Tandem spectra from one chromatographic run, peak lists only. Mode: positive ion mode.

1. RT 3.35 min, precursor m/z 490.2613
[m/z=70.0667; rel_int=14 | m/z=84.0445; rel_int=10 | m/z=84.0812; rel_int=28 | m/z=86.0966; rel_int=42 | m/z=102.0531; rel_int=10 | m/z=110.0714; rel_int=40 | m/z=120.0800; rel_int=53 | m/z=129.1014; rel_int=100 | m/z=136.0742; rel_int=37 | m/z=141.1017; rel_int=11 | m/z=153.1010; rel_int=12 | m/z=155.0805; rel_int=11 | m/z=156.0750; rel_int=22 | m/z=183.1482; rel_int=12 | m/z=185.0918; rel_int=11 | m/z=185.1635; rel_int=11 | m/z=186.1218; rel_int=11 | m/z=197.1275; rel_int=10 | m/z=201.1071; rel_int=19 | m/z=217.1334; rel_int=11 | m/z=229.1012; rel_int=12 | m/z=342.1298; rel_int=10]

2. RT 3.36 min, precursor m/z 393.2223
[m/z=84.0812; rel_int=8 | m/z=86.0966; rel_int=12 | m/z=103.0535; rel_int=6 | m/z=104.0520; rel_int=5 | m/z=110.0723; rel_int=12 | m/z=115.0857; rel_int=5 | m/z=120.0799; rel_int=100 | m/z=121.0825; rel_int=9 | m/z=129.1016; rel_int=42 | m/z=132.1024; rel_int=7 | m/z=136.0752; rel_int=11 | m/z=141.1003; rel_int=6 | m/z=157.1077; rel_int=6 | m/z=159.0917; rel_int=7 | m/z=166.0836; rel_int=4 | m/z=186.1232; rel_int=5 | m/z=201.1211; rel_int=8 | m/z=217.0940; rel_int=4 | m/z=235.1076; rel_int=8 | m/z=247.1290; rel_int=4 | m/z=253.1661; rel_int=8 | m/z=287.2192; rel_int=5]

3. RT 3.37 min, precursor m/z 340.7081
[m/z=70.0661; rel_int=19 | m/z=72.0821; rel_int=7 | m/z=84.0815; rel_int=43 | m/z=86.0963; rel_int=17 | m/z=103.0540; rel_int=7 | m/z=110.0705; rel_int=7 | m/z=120.0801; rel_int=38 | m/z=129.1018; rel_int=100 | m/z=130.0640; rel_int=14 | m/z=132.0797; rel_int=15 | m/z=136.0754; rel_int=14 | m/z=151.0866; rel_int=6 | m/z=159.0909; rel_int=22 | m/z=169.1315; rel_int=36 | m/z=170.0605; rel_int=16 | m/z=184.1066; rel_int=6 | m/z=197.1271; rel_int=24 | m/z=209.0905; rel_int=11 | m/z=225.1338; rel_int=7 | m/z=226.1194; rel_int=13 | m/z=243.1426; rel_int=6 | m/z=243.1676; rel_int=6]

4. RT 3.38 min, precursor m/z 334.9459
[m/z=70.0667; rel_int=6 | m/z=84.0813; rel_int=40 | m/z=86.0964; rel_int=24 | m/z=91.0538; rel_int=18 | m/z=103.0549; rel_int=4 | m/z=107.0492; rel_int=5 | m/z=110.0703; rel_int=12 | m/z=119.0484; rel_int=15 | m/z=120.0803; rel_int=30 | m/z=129.1015; rel_int=77 | m/z=130.0991; rel_int=5 | m/z=136.0749; rel_int=100 | m/z=137.0782; rel_int=8 | m/z=147.0443; rel_int=5 | m/z=155.1161; rel_int=6 | m/z=182.1285; rel_int=6 | m/z=185.0561; rel_int=8 | m/z=205.1292; rel_int=5 | m/z=213.0459; rel_int=5 | m/z=253.1643; rel_int=6 | m/z=260.1913; rel_int=5 | m/z=268.0923; rel_int=5]

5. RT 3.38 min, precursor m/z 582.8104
[m/z=70.0667; rel_int=14 | m/z=84.0440; rel_int=16 | m/z=84.0813; rel_int=23 | m/z=86.0967; rel_int=54 | m/z=110.0708; rel_int=69 | m/z=120.0802; rel_int=72 | m/z=129.1012; rel_int=100 | m/z=136.0741; rel_int=41 | m/z=141.1010; rel_int=12 | m/z=143.1169; rel_int=12 | m/z=158.0910; rel_int=18 | m/z=159.0896; rel_int=14 | m/z=169.0955; rel_int=14 | m/z=185.1631; rel_int=35 | m/z=186.0862; rel_int=21 | m/z=187.1428; rel_int=35 | m/z=201.1218; rel_int=20 | m/z=213.1599; rel_int=16 | m/z=215.1376; rel_int=21 | m/z=226.1167; rel_int=16 | m/z=240.1356; rel_int=12 | m/z=284.1224; rel_int=14]

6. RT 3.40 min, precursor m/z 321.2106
[m/z=72.0814; rel_int=29 | m/z=84.0809; rel_int=47 | m/z=86.0966; rel_int=12 | m/z=112.0858; rel_int=16 | m/z=115.0854; rel_int=15 | m/z=120.0804; rel_int=77 | m/z=129.1017; rel_int=57 | m/z=166.0859; rel_int=8 | m/z=173.1287; rel_int=18 | m/z=180.1022; rel_int=8 | m/z=185.1024; rel_int=27 | m/z=197.1272; rel_int=12 | m/z=213.1334; rel_int=29 | m/z=230.1609; rel_int=8 | m/z=239.1492; rel_int=100 | m/z=240.1523; rel_int=18 | m/z=241.1270; rel_int=9 | m/z=256.1744; rel_int=29 | m/z=285.2028; rel_int=9 | m/z=286.1491; rel_int=13 | m/z=294.1797; rel_int=8 | m/z=312.2043; rel_int=7]

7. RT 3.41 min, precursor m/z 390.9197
[m/z=70.0651; rel_int=22 | m/z=84.0459; rel_int=18 | m/z=84.0814; rel_int=36 | m/z=86.0966; rel_int=40 | m/z=110.0707; rel_int=25 | m/z=112.0862; rel_int=17 | m/z=115.0858; rel_int=15 | m/z=120.0803; rel_int=83 | m/z=129.1019; rel_int=100 | m/z=136.0754; rel_int=23 | m/z=157.1053; rel_int=20 | m/z=159.0909; rel_int=19 | m/z=165.1017; rel_int=16 | m/z=171.0738; rel_int=15 | m/z=175.1164; rel_int=15 | m/z=185.1021; rel_int=20 | m/z=201.1216; rel_int=17 | m/z=242.1892; rel_int=20 | m/z=253.1648; rel_int=39 | m/z=270.1901; rel_int=13 | m/z=287.2155; rel_int=34 | m/z=303.1786; rel_int=14]

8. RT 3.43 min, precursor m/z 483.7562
[m/z=70.0668; rel_int=11 | m/z=72.0816; rel_int=7 | m/z=84.0812; rel_int=33 | m/z=86.0966; rel_int=30 | m/z=103.0550; rel_int=8 | m/z=110.0716; rel_int=20 | m/z=120.0805; rel_int=100 | m/z=129.1017; rel_int=97 | m/z=130.1054; rel_int=10 | m/z=136.0748; rel_int=24 | m/z=141.1016; rel_int=7 | m/z=155.0806; rel_int=8 | m/z=159.0897; rel_int=15 | m/z=166.0852; rel_int=27 | m/z=171.1122; rel_int=8 | m/z=173.1286; rel_int=14 | m/z=185.1269; rel_int=8 | m/z=186.1244; rel_int=9 | m/z=201.1173; rel_int=7 | m/z=207.1120; rel_int=9 | m/z=240.1376; rel_int=8 | m/z=284.1262; rel_int=8]

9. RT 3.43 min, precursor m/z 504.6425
[m/z=70.0656; rel_int=12 | m/z=84.0807; rel_int=20 | m/z=86.0966; rel_int=42 | m/z=104.0530; rel_int=11 | m/z=110.0717; rel_int=38 | m/z=120.0801; rel_int=58 | m/z=129.1012; rel_int=100 | m/z=130.0523; rel_int=9 | m/z=136.0749; rel_int=30 | m/z=159.0906; rel_int=15 | m/z=166.0857; rel_int=11 | m/z=169.1321; rel_int=13 | m/z=171.1124; rel_int=12 | m/z=183.1486; rel_int=10 | m/z=185.1650; rel_int=14 | m/z=187.1426; rel_int=12 | m/z=197.1286; rel_int=11 | m/z=200.1384; rel_int=10 | m/z=201.1239; rel_int=11 | m/z=215.1380; rel_int=9 | m/z=216.1321; rel_int=11 | m/z=226.1187; rel_int=12]

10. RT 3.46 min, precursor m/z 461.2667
[m/z=70.0673; rel_int=9 | m/z=72.0829; rel_int=11 | m/z=84.0827; rel_int=22 | m/z=86.0984; rel_int=34 | m/z=110.0727; rel_int=53 | m/z=120.0822; rel_int=100 | m/z=121.0859; rel_int=10 | m/z=129.1043; rel_int=97 | m/z=130.1064; rel_int=9 | m/z=136.0783; rel_int=29 | m/z=145.0988; rel_int=12 | m/z=155.0830; rel_int=16 | m/z=156.0779; rel_int=23 | m/z=159.0931; rel_int=20 | m/z=165.1038; rel_int=13 | m/z=173.0945; rel_int=9 | m/z=181.1091; rel_int=9 | m/z=209.1052; rel_int=16 | m/z=226.1214; rel_int=11 | m/z=240.1381; rel_int=12 | m/z=266.1654; rel_int=12 | m/z=319.1425; rel_int=9]

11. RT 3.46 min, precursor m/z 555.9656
[m/z=70.0671; rel_int=13 | m/z=72.0835; rel_int=12 | m/z=84.0452; rel_int=13 | m/z=84.0827; rel_int=31 | m/z=86.0981; rel_int=43 | m/z=110.0729; rel_int=65 | m/z=119.0503; rel_int=11 | m/z=120.0826; rel_int=65 | m/z=129.1040; rel_int=100 | m/z=130.1076; rel_int=12 | m/z=136.0772; rel_int=95 | m/z=166.0896; rel_int=20 | m/z=169.1347; rel_int=18 | m/z=173.1310; rel_int=10 | m/z=180.1042; rel_int=12 | m/z=197.1321; rel_int=13 | m/z=200.1066; rel_int=19 | m/z=201.1281; rel_int=11 | m/z=202.0881; rel_int=18 | m/z=219.1174; rel_int=15 | m/z=226.1577; rel_int=17 | m/z=239.1529; rel_int=10]

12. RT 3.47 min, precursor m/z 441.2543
[m/z=70.0669; rel_int=15 | m/z=84.0473; rel_int=13 | m/z=84.0825; rel_int=25 | m/z=86.0982; rel_int=41 | m/z=103.0569; rel_int=7 | m/z=110.0720; rel_int=32 | m/z=116.0735; rel_int=9 | m/z=120.0819; rel_int=53 | m/z=129.1042; rel_int=100 | m/z=136.0771; rel_int=71 | m/z=159.0935; rel_int=21 | m/z=169.1360; rel_int=14 | m/z=170.0622; rel_int=7 | m/z=183.1511; rel_int=28 | m/z=185.1648; rel_int=7 | m/z=187.1454; rel_int=8 | m/z=211.1476; rel_int=18 | m/z=215.1426; rel_int=12 | m/z=226.1221; rel_int=10 | m/z=229.1565; rel_int=14 | m/z=230.1520; rel_int=8 | m/z=249.1594; rel_int=8]

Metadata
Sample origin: Mus musculus
Acquired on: impact
Preparation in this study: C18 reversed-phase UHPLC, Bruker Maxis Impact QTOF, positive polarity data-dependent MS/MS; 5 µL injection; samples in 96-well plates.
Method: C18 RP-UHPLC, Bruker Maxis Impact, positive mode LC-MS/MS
